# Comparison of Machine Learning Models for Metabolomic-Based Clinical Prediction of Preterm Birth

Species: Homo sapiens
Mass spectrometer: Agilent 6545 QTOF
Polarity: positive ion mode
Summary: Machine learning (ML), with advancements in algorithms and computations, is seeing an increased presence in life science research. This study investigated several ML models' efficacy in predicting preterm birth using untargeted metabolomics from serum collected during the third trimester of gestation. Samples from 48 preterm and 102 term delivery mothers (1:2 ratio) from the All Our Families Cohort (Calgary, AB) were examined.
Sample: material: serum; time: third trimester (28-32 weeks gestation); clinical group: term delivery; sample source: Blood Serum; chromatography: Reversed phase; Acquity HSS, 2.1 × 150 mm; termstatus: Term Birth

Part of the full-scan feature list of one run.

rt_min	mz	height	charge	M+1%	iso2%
7.18	171.102	1.3e3	-	-	-
7.18	125.096	1.2e3	-	-	-
7.18	292.211	1.1e3	-	-	-
7.18	369.122	6.5e2	-	-	-
7.18	107.085	5.6e2	-	-	-
7.18	615.307	5.4e2	-	-	-
7.18	609.290	4.9e2	-	-	-
7.18	165.056	4.4e2	-	-	-
7.18	452.793	4.0e2	-	-	-
7.18	602.273	3.9e2	-	-	-
7.18	209.048	3.9e2	-	-	-
7.19	359.137	2.2e3	1	17	-
7.19	301.198	1.2e3	-	-	-
7.19	158.154	9.0e2	-	-	-
7.19	221.154	6.5e2	-	-	-
7.19	455.773	5.4e2	-	-	-
7.19	203.094	4.9e2	-	-	-
7.19	376.127	4.4e2	-	-	-
7.19	284.057	4.1e2	-	-	-
7.19	354.157	4.1e2	-	-	-
7.20	430.780	4.3e2	-	-	-
7.20	799.500	4.0e2	-	-	-
7.20	254.247	3.9e2	-	-	-
7.20	477.285	1.0e3	2	47	-
7.20	373.219	9.8e2	-	-	-
7.21	389.244	1.2e3	-	-	-
7.21	535.286	6.5e2	-	-	-
7.22	277.119	6.5e2	-	-	-
7.22	138.549	5.9e2	-	-	-
7.22	353.193	4.8e2	-	-	-
7.22	521.812	4.1e2	-	-	-
7.22	252.635	1.5e3	2	43	-
7.22	499.297	7.1e2	2	74	-
7.22	285.166	5.6e2	-	-	-
7.23	160.544	1.0e3	-	-	-
7.23	412.283	6.8e2	-	-	-
7.23	430.294	5.4e2	-	-	-
7.23	285.071	6.8e2	-	-	-
7.23	448.304	4.8e2	-	-	-
7.24	263.088	6.2e2	-	-	-
7.24	478.351	5.9e2	-	-	-
7.24	172.028	8.1e2	-	-	-
7.24	543.323	5.2e2	-	-	-
7.24	164.078	5.1e2	-	-	-
7.25	131.001	1.7e3	-	-	-
7.25	266.145	1.3e3	-	-	-
7.25	347.208	4.8e2	-	-	-
7.26	188.000	1.6e3	-	-	-
7.26	291.156	7.2e2	-	-	-
7.26	521.311	7.0e2	-	-	-
7.26	249.107	6.8e2	-	-	-
7.26	109.101	5.5e2	-	-	-
7.26	219.159	1.6e3	-	-	-
7.26	313.097	7.8e2	-	-	-
7.26	320.101	7.7e2	-	-	-
7.26	57.069	5.1e2	-	-	-
7.26	175.080	4.6e2	-	-	-
7.27	345.224	2.4e3	1	18	-
7.27	241.140	1.7e3	-	-	-
7.27	127.112	1.5e3	-	-	-
7.27	327.140	9.0e2	-	-	-
7.27	170.083	7.8e2	-	-	-
7.27	150.072	6.2e2	-	-	-
7.27	293.135	5.3e2	-	-	-
7.28	209.114	9.1e2	-	-	-
7.29	445.276	1.0e3	1	29	-
7.29	565.337	4.3e2	-	-	-
7.29	440.247	3.9e2	-	-	-
7.30	186.956	8.6e2	-	-	-
7.30	219.174	6.2e2	-	-	-
7.30	325.161	4.5e2	-	-	-
7.31	265.177	1.2e3	-	-	-
7.31	267.156	4.5e2	-	-	-
7.31	247.130	4.3e2	-	-	-
7.31	389.250	2.3e3	-	-	-
7.31	433.275	1.5e3	1	23	-
7.32	477.296	7.3e2	-	-	-
7.32	158.002	3.7e2	-	-	-
7.33	384.295	4.0e2	-	-	-
7.33	213.146	1.5e3	-	-	-
7.33	378.151	4.0e2	-	-	-
7.34	185.153	7.6e2	-	-	-
7.34	418.235	4.0e2	-	-	-
7.34	167.143	1.0e3	-	-	-
7.34	177.006	4.1e2	-	-	-
7.34	317.279	3.7e2	-	-	-
7.35	159.554	1.4e3	-	-	-
7.35	351.177	7.3e2	-	-	-
7.35	139.041	4.5e2	-	-	-
7.35	122.096	3.9e2	-	-	-
7.36	499.229	2.0e3	1	36	-
7.36	323.079	9.4e2	-	-	-
7.36	477.301	9.3e2	-	-	-
7.36	521.327	6.3e2	-	-	-
7.36	277.084	4.6e2	-	-	-
7.36	105.033	1.5e3	-	-	-
7.37	390.251	7.1e2	-	-	-
7.37	117.091	5.5e2	-	-	-
7.37	355.210	4.7e2	-	-	-
7.37	84.959	1.4e3	-	-	-
